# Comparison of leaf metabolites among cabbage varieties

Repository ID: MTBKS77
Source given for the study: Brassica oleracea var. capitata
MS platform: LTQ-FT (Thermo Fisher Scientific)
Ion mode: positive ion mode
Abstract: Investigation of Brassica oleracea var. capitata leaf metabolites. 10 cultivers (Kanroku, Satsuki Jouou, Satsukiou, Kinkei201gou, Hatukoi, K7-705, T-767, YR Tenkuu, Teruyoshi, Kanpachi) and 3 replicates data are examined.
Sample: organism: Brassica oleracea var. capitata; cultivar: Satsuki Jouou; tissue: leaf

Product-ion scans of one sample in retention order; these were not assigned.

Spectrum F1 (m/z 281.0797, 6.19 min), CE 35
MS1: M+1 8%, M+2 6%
152.1164(5);217.0552(100)

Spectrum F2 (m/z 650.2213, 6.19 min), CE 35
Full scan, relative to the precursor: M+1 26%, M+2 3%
310.5999(81);324.8553(100);489.5231(56);632.3709(53)

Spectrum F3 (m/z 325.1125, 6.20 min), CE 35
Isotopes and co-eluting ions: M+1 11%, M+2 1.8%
127.1254(6);145.0782(9);163.0662(11);252.9611(9);258.1627(4);258.9212(12);270.9881(29);288.1301(16);288.8436(100);307.0161(8)

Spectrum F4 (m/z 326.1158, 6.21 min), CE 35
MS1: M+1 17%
127.0521(5);145.1113(6);163.0193(9);163.9865(9);248.1191(8);254.1122(10);258.9220(8);259.8914(20);269.1980(14);272.0853(33);282.0673(16);289.3553(48);289.9621(100);308.0518(10)

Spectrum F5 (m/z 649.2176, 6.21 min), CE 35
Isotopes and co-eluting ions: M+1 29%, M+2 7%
391.2359(69);479.7345(32);486.8074(100)

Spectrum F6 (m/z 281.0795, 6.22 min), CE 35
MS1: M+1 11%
152.1128(5);217.0656(100)

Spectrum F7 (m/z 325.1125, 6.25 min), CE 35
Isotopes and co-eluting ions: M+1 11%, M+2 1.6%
127.1536(6);144.9950(8);163.0382(13);252.9535(10);258.2882(7);259.0645(10);271.0101(27);288.0769(13);288.8378(100);307.1267(7)

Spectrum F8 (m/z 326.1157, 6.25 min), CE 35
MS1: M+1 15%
144.8884(5);162.9480(10);163.9309(6);253.9416(13);258.9763(7);259.9115(14);269.1478(11);272.1534(24);282.0341(23);289.1059(20);289.8667(100);308.0059(9)

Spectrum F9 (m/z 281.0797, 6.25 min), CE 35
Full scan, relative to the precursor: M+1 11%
152.1601(6);217.0977(100)

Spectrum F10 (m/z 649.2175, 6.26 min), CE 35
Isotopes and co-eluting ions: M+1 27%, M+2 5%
223.2000(52);462.3242(100);468.9907(37)

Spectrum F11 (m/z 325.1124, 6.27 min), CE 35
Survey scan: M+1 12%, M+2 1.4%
127.0891(7);145.0779(9);163.0636(14);253.1294(9);258.9253(12);271.0666(27);288.1584(19);288.9215(100);307.0726(9)

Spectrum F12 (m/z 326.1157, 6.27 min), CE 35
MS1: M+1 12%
162.8905(12);164.0016(5);254.0578(9);259.2025(7);260.1047(11);269.2487(13);270.1353(4);271.9652(33);282.0807(17);289.1705(17);289.9670(100);307.9904(11)

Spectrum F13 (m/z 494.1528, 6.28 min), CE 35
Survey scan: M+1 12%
152.1039(100);313.2572(5);313.9019(13);331.6637(9);475.8647(18)

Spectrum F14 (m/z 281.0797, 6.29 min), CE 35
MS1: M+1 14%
152.1266(5);217.0905(100)

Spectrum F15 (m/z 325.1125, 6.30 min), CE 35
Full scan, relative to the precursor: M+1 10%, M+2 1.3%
127.1351(6);145.0981(8);163.0228(14);252.9982(11);258.8075(15);271.0084(27);287.9695(10);288.9058(100);306.9770(8)

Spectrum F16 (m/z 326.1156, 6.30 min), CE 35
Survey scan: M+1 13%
128.1390(4);146.0412(4);162.7938(10);164.0906(8);217.9906(4);254.1357(8);272.1732(31);282.0677(20);289.1403(12);289.7924(100);308.0902(7)

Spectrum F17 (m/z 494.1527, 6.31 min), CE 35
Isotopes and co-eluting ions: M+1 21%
152.0569(100);314.0305(8);331.7799(9);475.7715(14)

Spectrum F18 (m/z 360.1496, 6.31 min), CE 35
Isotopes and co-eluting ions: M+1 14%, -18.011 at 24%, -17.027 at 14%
180.1651(7);198.0050(5);288.8692(8);324.8380(100);342.0439(5);342.8665(8)

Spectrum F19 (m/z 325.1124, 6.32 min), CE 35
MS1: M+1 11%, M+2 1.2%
127.0543(8);145.1020(10);163.1585(11);247.0942(5);253.1648(10);258.3238(9);259.0595(8);268.2055(5);270.9175(32);288.2452(25);288.9124(100);306.9355(9)

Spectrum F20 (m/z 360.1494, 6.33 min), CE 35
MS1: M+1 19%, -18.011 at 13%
180.1260(7);198.0511(5);288.9263(9);324.8413(100);342.1921(8);342.9760(12)

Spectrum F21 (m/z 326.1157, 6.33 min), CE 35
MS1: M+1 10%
145.1126(5);163.0117(9);164.0845(7);224.1165(4);254.0138(9);260.1005(7);268.2133(7);269.2149(24);270.1922(9);272.0613(26);282.0403(18);288.9338(13);289.9172(100);307.9387(15)

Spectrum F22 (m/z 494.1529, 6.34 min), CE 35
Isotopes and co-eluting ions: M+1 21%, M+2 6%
152.0315(100);313.2269(6);313.9863(6);331.8167(5);476.1501(5)

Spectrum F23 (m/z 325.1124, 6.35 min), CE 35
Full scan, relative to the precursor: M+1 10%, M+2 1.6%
145.0378(11);163.0401(18);247.0904(4);253.1092(12);258.8648(16);268.2043(8);269.1821(6);270.9950(32);288.2539(24);288.8981(100);307.0684(9)

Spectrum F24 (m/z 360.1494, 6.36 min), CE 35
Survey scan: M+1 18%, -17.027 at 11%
163.0260(5);180.0517(8);198.1529(7);289.1106(9);306.9539(5);324.2392(17);324.9211(100);342.8538(32)

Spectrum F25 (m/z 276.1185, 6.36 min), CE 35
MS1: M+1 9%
130.0844(31);147.1250(100)

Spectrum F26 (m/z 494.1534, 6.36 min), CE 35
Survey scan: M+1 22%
152.1669(100);313.3823(4);314.0659(5);332.0289(5)

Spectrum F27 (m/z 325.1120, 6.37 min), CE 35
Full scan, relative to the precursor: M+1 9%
127.1377(9);145.0806(12);162.8882(18);252.9360(11);258.9635(15);268.2190(17);269.2089(6);271.0092(31);288.1848(17);288.9659(100);306.9715(8)

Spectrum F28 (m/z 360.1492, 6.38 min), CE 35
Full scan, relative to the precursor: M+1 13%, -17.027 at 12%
126.9820(4);145.0518(4);162.9910(6);180.0836(7);198.1264(6);258.7372(5);289.0274(17);306.9357(12);324.3529(40);325.0061(100);342.1657(12);342.9091(55)

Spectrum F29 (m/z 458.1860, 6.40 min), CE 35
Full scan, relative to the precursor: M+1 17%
134.1220(100);277.9787(93);295.9398(99);324.6690(18)

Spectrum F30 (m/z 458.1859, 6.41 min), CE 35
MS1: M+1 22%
277.7292(100);295.3406(31);295.9792(92);325.2414(17)

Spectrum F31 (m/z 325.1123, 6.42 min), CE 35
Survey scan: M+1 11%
127.1713(9);144.9880(12);163.0035(19);253.0827(9);258.9091(12);268.1328(15);269.2184(5);271.0003(26);288.7542(100);306.9905(8)

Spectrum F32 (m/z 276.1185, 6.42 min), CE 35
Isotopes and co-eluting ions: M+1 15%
130.1111(33);147.1645(100)

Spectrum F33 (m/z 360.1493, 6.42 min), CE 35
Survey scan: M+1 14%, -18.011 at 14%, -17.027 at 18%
144.9547(5);162.9898(8);180.0651(7);198.1488(6);288.2768(5);289.0081(14);306.9598(12);324.2173(21);324.9307(100);342.2212(18);342.8700(54)

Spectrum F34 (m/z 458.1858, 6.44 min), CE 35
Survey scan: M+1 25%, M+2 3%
134.0229(94);163.0181(100);271.1695(78);295.2864(49);343.3127(64)

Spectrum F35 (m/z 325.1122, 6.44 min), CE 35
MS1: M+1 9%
127.0629(11);145.0863(16);162.9349(21);247.0988(5);253.1373(9);258.9197(12);268.1943(16);269.2815(6);271.0878(31);288.1570(24);288.8426(100);307.1129(7)

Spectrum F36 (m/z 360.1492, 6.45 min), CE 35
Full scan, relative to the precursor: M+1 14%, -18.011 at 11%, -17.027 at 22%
162.9127(6);180.1389(7);198.0478(6);288.9230(15);306.8333(13);324.1779(22);324.9296(100);342.0280(9);342.8464(66)

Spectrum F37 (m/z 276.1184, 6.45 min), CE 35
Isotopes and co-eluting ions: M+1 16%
130.1651(30);147.0671(100)

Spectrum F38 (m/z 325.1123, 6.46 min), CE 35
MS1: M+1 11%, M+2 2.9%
145.0153(15);163.0047(22);246.9914(5);253.0935(10);258.7849(16);268.1516(15);269.1818(7);271.0141(33);288.2082(21);288.9893(100);307.0824(9)

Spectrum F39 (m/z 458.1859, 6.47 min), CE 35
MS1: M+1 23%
134.1127(100);277.0423(12);278.3199(25);296.2320(64);342.9207(15);439.8165(40)

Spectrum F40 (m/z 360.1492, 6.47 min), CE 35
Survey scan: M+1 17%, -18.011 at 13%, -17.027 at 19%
145.0475(5);163.0441(5);180.0837(6);198.1034(6);258.7834(5);276.7443(5);288.9654(15);306.8523(10);324.1953(21);324.8690(100);342.7320(66)

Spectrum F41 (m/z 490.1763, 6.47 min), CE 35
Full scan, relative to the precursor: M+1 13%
148.0742(100);327.9300(5)

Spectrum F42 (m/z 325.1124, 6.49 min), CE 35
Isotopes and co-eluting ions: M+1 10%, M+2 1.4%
127.1099(10);145.0465(14);163.1082(19);222.9956(5);247.0579(4);252.9914(11);258.8416(16);268.1461(13);269.1754(9);271.0081(32);288.1887(24);288.9780(100);307.1203(7)

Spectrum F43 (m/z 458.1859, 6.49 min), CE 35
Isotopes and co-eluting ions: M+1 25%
133.9729(98);270.9749(46);277.3025(40);310.8480(94);429.4926(100)

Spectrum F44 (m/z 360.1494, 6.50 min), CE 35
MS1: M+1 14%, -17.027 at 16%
127.1689(5);162.9915(6);180.0686(6);198.1650(5);276.8246(5);288.8260(18);306.7701(12);324.0407(13);324.8198(100);342.1069(14);342.8684(50)

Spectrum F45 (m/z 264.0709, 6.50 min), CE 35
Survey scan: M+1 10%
228.1658(22);246.0540(100)

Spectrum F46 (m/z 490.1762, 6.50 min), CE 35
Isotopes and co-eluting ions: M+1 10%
148.0698(100);310.0888(6)

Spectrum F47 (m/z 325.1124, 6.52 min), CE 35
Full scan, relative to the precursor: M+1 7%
127.0591(12);145.0890(17);162.9187(25);223.0889(4);247.1647(5);253.0624(13);258.7771(19);268.1706(67);269.2015(21);270.9560(31);288.3140(22);288.9763(100);306.9142(9)

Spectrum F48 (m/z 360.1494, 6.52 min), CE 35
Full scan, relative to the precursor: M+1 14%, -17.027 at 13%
162.9972(4);180.0719(5);198.1070(5);276.8684(4);288.9751(11);306.8338(11);324.7921(100);342.0101(4);342.8703(48)

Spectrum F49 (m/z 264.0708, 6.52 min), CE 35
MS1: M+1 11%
228.0819(19);245.9922(100)

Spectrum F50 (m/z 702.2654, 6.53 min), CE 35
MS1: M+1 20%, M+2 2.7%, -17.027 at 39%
684.9433(100)

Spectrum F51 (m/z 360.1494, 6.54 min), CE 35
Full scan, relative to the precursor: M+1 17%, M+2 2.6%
180.0659(5);289.0047(11);306.9076(7);324.7522(100);342.3240(17);342.9703(38)

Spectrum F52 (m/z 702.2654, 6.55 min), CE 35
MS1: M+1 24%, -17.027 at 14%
330.2975(23);539.0401(100)

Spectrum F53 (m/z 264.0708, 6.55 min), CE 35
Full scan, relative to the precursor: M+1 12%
228.0557(20);246.0014(100)

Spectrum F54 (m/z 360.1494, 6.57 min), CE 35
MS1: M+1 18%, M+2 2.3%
127.1489(5);145.0339(4);163.1538(5);180.1008(6);198.1279(7);258.8757(6);288.9132(15);306.8829(9);324.1628(20);324.9678(100);342.0412(4);342.7196(60)

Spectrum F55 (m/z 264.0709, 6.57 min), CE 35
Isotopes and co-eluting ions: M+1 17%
228.0731(21);246.0373(100)

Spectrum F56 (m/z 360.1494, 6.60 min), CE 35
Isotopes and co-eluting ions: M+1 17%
162.8907(6);180.0401(10);198.2224(6);258.8976(6);276.7192(4);288.9265(14);306.8560(9);324.1919(22);324.8516(100);341.8489(10);342.8721(57)

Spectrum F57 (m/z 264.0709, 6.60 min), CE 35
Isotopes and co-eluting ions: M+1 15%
228.0530(22);246.0061(100)

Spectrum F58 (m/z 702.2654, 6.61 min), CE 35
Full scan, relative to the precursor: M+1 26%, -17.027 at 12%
267.2794(38);479.9472(23);488.8937(43);597.0954(96);639.1227(100);685.1289(15)

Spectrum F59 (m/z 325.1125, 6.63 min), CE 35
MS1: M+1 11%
127.1247(5);145.0181(5);163.0092(10);252.9635(6);258.9295(4);268.2018(100);269.2279(27);270.9959(15);288.1964(8);288.9849(35);306.9231(7)

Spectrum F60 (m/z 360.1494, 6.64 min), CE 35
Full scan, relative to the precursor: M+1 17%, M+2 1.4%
145.0492(5);162.9728(7);180.1430(11);198.1566(8);276.8235(5);288.8360(16);306.9428(9);324.3490(26);325.0160(100);342.8158(67)

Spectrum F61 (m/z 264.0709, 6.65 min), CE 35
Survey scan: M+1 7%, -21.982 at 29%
200.0873(5);227.9660(24);246.1115(100)

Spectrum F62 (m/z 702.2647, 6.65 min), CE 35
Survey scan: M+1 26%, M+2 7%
415.3660(70);441.3165(100);503.5070(63);520.5844(37);521.9391(23)

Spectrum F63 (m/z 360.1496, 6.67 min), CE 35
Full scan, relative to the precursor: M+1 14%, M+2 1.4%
163.0439(5);180.1313(12);198.1161(9);258.7229(5);276.7484(6);288.2932(6);289.0572(14);306.8700(11);324.3693(41);324.9800(100);341.9821(8);342.8377(63)

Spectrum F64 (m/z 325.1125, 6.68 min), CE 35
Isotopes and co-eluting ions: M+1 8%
147.1549(4);163.0247(5);212.1953(4);268.1882(100);269.1905(28);271.0449(7);282.0898(4);288.9506(21);307.0042(7)

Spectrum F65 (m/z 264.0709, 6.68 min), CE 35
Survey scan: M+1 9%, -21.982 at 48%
200.1539(9);228.1426(32);245.9790(100)

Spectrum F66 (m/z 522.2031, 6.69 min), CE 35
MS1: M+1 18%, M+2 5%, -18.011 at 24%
165.0842(38);239.1817(13);312.2381(27);325.2270(100);342.6686(94);476.0997(35);505.0760(29)

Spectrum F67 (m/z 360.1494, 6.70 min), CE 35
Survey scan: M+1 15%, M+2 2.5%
162.9931(6);180.0947(7);198.0919(7);288.9814(11);306.8485(9);324.7888(100);342.1165(9);342.7810(42)

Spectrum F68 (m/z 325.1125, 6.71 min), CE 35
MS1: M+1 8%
147.1856(8);268.1754(100);269.2174(39);270.9917(6);282.0957(5);288.9590(17);306.9645(9)

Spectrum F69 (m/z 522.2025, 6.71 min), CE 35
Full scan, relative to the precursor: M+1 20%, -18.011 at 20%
196.1566(51);314.2504(53);324.9373(100);341.8026(63);343.2400(56);462.0436(48);486.3500(92);504.0142(83);504.8359(92)

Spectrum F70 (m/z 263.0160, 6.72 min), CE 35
147.1079(7);185.0655(17);203.1332(9);217.1680(17);227.0251(26);228.1214(32);245.0788(100);246.0888(7)

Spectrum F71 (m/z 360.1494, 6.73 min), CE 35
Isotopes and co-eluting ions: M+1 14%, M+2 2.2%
162.9978(4);180.0952(9);198.1032(7);288.7688(15);306.7013(13);324.1439(18);324.8914(100);342.3244(23);342.9532(37)

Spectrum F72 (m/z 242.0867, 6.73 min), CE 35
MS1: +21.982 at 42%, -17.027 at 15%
152.1128(12);156.1706(11);180.1752(29);189.0180(13);198.0845(70);206.0525(4);206.8560(14);224.0462(100);224.9975(42)

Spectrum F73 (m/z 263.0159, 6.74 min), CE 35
130.1698(9);134.1637(28);147.1333(13);148.0856(6);185.0083(7);199.1614(4);203.2347(10);209.2114(4);217.1394(15);227.0892(20);228.0216(14);245.1386(100);246.2328(8)

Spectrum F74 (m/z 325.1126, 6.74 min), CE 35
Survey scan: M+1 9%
147.1577(4);212.1895(4);268.2249(100);269.2005(31);288.8464(13);307.0323(7)

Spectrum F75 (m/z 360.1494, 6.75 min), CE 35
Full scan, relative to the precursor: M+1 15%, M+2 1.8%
180.0289(6);198.1489(7);289.0427(11);306.7293(10);323.6600(4);324.8187(100);342.3043(19);342.9104(39)

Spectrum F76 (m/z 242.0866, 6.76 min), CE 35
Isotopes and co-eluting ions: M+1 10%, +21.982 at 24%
152.1495(11);180.0991(20);189.0653(12);198.1923(53);206.9877(11);224.0783(100);224.9469(35)

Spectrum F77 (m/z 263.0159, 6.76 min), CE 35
116.1131(4);134.1113(55);147.0775(24);148.0102(8);185.2206(4);199.1264(17);202.9536(14);217.2228(21);227.2050(33);228.0975(14);245.0723(100);246.0966(10)

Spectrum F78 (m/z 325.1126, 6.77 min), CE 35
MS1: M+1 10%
268.1558(100);269.1885(30);270.9501(4);288.8112(12);306.9945(5)

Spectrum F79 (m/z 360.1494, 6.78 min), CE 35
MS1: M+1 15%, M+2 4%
163.0470(6);179.9866(9);198.1334(10);288.9527(14);306.2883(5);307.0085(8);324.2404(26);324.8955(100);342.7546(66)

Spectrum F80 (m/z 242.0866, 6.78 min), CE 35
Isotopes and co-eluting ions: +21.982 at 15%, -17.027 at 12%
152.1936(5);156.2009(5);180.0881(14);189.0648(13);198.2110(31);206.9045(14);224.0528(100);224.8928(41)

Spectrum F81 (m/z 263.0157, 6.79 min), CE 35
88.1237(5);130.1365(12);134.1549(22);147.0545(9);148.1155(10);203.0841(5);209.1206(8);217.1495(29);226.9292(27);228.1632(15);245.1371(100);246.1263(5)

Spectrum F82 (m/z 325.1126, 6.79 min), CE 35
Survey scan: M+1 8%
268.2136(100);269.3029(37);288.8953(9);306.8714(7)

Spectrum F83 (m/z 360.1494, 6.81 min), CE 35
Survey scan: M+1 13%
127.1104(4);136.0940(15);162.8817(5);180.1024(9);198.0765(14);288.8425(14);306.7117(12);323.6768(9);324.9228(100);342.1266(12);342.7843(39)

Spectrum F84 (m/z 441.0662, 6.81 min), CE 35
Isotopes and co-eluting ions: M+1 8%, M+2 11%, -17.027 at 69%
161.9675(5);181.9502(5);191.0403(5);309.3519(6);312.1080(100);321.1349(6);335.3455(7);343.7854(52);381.0559(11);409.4210(15);411.1902(10);423.2558(49);423.9293(70)

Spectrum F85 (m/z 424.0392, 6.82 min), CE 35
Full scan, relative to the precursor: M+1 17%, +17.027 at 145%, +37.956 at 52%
182.2061(9);225.0169(9);279.2697(5);293.0666(8);295.1216(9);308.1585(24);310.9899(7);343.7652(100);360.1841(9);363.8742(11);367.2119(9);388.9973(4);406.0110(6);409.3312(7)

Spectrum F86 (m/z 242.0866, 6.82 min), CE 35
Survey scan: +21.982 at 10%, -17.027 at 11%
110.0885(15);152.1664(26);156.1263(13);180.1485(43);189.0918(12);198.1405(89);206.9594(8);224.0840(100);224.9319(25)

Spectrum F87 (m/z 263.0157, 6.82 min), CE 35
130.1602(15);132.1586(4);147.0880(12);185.1968(9);210.0049(5);217.1461(30);226.9577(31);227.9974(16);245.0830(100);246.2722(6)

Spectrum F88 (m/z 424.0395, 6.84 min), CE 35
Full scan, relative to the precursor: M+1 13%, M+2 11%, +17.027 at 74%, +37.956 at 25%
181.5692(46);225.3011(57);237.1687(17);343.8967(100);378.4015(82)

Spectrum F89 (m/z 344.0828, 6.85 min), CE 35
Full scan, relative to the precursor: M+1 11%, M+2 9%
118.1607(30);132.0513(9);182.0377(100);311.0329(17)

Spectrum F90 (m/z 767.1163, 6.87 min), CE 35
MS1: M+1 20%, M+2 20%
283.0648(74);344.3440(25);380.1499(59);459.3688(21);519.6208(41);531.5584(88);589.2619(100);713.4951(49)

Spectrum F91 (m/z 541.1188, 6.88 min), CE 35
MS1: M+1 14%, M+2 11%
182.0756(5);298.1754(9);338.9888(12);343.7065(100);460.3965(32)
